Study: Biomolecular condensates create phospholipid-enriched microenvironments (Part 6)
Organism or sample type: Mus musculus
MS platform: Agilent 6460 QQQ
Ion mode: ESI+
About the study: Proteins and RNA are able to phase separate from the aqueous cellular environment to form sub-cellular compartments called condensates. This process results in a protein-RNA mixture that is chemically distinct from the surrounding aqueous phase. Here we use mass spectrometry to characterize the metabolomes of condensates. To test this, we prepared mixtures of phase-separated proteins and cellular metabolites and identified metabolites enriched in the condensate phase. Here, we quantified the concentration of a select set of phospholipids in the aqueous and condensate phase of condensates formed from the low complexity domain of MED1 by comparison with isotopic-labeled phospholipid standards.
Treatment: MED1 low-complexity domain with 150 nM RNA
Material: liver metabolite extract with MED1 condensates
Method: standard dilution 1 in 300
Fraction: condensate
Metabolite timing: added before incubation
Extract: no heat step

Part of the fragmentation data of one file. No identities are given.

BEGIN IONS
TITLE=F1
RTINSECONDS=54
184.100 100
END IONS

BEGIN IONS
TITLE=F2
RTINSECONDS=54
184.100 100
END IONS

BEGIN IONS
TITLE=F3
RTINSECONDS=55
184.100 100
END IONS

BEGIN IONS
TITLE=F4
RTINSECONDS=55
184.100 100
END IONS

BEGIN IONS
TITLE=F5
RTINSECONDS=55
184.100 100
END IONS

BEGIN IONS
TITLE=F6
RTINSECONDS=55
184.100 100
END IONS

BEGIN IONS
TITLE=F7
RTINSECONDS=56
184.100 100
END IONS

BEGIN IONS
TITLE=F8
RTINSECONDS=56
184.100 100
END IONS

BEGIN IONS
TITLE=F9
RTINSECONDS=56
184.100 100
END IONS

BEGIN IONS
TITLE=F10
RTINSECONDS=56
184.100 100
END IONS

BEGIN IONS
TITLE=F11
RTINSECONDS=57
184.100 100
END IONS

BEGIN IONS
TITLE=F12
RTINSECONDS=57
184.100 100
END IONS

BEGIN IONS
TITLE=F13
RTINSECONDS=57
184.100 100
END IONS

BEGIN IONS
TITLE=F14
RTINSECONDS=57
184.100 100
END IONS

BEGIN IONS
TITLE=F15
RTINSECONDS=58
184.100 100
END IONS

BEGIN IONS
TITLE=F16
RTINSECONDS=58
184.100 100
END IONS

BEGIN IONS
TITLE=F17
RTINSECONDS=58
184.100 100
END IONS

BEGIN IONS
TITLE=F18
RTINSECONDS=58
184.100 100
END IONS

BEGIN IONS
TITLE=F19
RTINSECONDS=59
184.100 100
END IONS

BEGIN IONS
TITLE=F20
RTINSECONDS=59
184.100 100
END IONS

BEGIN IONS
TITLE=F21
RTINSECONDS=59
184.100 100
END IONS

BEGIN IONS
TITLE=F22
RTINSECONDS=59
184.100 100
END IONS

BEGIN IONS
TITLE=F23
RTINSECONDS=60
184.100 100
END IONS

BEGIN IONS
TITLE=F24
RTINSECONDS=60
184.100 100
END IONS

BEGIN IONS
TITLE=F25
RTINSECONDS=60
627.500 100
END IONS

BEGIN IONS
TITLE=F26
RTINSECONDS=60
184.100 100
END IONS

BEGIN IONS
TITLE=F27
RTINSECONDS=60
184.100 100
END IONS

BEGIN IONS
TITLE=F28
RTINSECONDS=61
627.500 100
END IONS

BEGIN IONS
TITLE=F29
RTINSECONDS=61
184.100 100
END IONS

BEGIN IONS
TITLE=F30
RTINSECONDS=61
184.100 100
END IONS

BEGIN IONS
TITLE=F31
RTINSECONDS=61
627.500 100
END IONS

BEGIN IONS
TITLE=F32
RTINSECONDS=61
184.100 100
END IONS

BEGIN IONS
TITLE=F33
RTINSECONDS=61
184.100 100
END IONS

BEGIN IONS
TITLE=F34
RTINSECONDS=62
627.500 100
END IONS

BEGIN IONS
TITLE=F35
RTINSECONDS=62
184.100 100
END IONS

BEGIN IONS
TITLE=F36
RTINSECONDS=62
184.100 100
END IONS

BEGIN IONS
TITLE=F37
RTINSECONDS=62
627.500 100
END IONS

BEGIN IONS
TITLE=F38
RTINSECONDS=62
184.100 100
END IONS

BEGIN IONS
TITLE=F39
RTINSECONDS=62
184.100 100
END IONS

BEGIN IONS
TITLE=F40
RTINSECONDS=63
627.500 100
END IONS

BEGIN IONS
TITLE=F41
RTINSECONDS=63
184.100 100
END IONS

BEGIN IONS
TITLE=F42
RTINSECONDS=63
184.100 100
END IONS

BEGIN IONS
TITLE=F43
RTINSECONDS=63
627.500 100
END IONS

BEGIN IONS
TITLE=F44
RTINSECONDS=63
184.100 100
END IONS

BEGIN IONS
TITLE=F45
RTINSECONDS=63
184.100 100
END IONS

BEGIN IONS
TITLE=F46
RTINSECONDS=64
627.500 100
END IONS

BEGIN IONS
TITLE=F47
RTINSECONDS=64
184.100 100
END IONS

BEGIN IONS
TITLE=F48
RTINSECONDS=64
184.100 100
END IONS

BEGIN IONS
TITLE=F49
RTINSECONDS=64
627.500 100
END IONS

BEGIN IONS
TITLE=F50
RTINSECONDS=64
184.100 100
END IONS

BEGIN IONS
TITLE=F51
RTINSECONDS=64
184.100 100
END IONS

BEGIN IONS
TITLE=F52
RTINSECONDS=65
627.500 100
END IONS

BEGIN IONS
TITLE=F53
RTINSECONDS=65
184.100 100
END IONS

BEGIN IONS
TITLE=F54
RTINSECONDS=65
184.100 100
END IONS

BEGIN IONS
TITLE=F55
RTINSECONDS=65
627.500 100
END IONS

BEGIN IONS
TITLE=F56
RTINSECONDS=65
184.100 100
END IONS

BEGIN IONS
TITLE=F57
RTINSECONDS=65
184.100 100
END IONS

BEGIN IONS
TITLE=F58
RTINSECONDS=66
627.500 100
END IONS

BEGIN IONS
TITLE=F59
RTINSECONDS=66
184.100 100
END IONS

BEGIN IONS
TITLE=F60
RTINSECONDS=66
184.100 100
END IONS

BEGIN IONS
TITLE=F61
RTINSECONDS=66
627.500 100
END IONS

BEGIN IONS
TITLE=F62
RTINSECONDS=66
184.100 100
END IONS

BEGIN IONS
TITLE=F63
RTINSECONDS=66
184.100 100
END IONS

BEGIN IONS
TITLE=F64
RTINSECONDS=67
627.500 100
END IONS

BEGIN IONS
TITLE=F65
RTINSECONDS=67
184.100 100
END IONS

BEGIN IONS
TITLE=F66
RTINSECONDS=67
184.100 100
END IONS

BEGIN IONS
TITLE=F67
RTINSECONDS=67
627.500 100
END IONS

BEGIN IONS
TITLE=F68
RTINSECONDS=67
184.100 100
END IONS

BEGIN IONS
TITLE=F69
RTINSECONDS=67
184.100 100
END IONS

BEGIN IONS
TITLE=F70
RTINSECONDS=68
627.500 100
END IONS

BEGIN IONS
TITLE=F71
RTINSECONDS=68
184.100 100
END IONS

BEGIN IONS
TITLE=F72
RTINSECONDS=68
184.100 100
END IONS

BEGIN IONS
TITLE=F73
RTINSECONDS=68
627.500 100
END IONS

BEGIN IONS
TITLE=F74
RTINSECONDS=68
184.100 100
END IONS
